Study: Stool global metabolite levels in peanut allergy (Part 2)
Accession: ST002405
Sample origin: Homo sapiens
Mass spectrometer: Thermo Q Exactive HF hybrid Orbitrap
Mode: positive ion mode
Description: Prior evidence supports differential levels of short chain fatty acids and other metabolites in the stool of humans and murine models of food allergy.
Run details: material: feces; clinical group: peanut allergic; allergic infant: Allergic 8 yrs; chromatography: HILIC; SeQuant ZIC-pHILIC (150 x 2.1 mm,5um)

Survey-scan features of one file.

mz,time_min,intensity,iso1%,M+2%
407.282,3.32,1.7e5,-,-
288.218,3.32,1.6e5,-,-
558.400,3.32,1.5e5,-,-
420.230,3.32,1.5e5,-,-
365.208,3.32,1.4e5,-,-
482.309,3.32,1.4e5,-,-
409.297,3.32,1.4e5,-,-
494.346,3.32,1.4e5,-,-
515.376,3.32,1.3e5,-,-
377.735,3.32,1.3e5,-,-
716.436,3.36,6.3e5,36,-
479.339,3.36,3.9e5,-,-
514.377,3.36,3.9e5,26,-
628.888,3.36,3.4e5,-,-
340.232,3.36,3.3e5,-,-
562.844,3.36,3.0e5,38,-
175.090,3.36,2.7e5,-,-
540.329,3.36,2.4e5,57,-
542.333,3.36,2.0e5,-,-
620.312,3.36,1.9e5,-,-
472.273,3.36,1.9e5,-,-
333.181,3.36,1.8e5,-,-
332.197,3.36,1.8e5,-,-
328.232,3.36,1.5e5,-,-
488.357,3.36,1.5e5,-,-
595.089,3.36,1.5e5,-,-
416.246,3.36,1.3e5,-,-
241.180,3.39,6.1e5,-,-
430.230,3.39,5.6e5,-,-
214.144,3.39,5.4e5,-,-
180.102,3.39,4.4e5,-,-
335.161,3.39,4.3e5,-,-
479.335,3.39,4.2e5,-,-
279.170,3.39,3.5e5,-,-
472.277,3.39,3.5e5,-,-
486.344,3.39,3.3e5,-,-
357.278,3.39,2.7e5,-,-
397.214,3.39,2.5e5,43,-
421.257,3.39,2.4e5,-,-
427.308,3.39,2.2e5,-,-
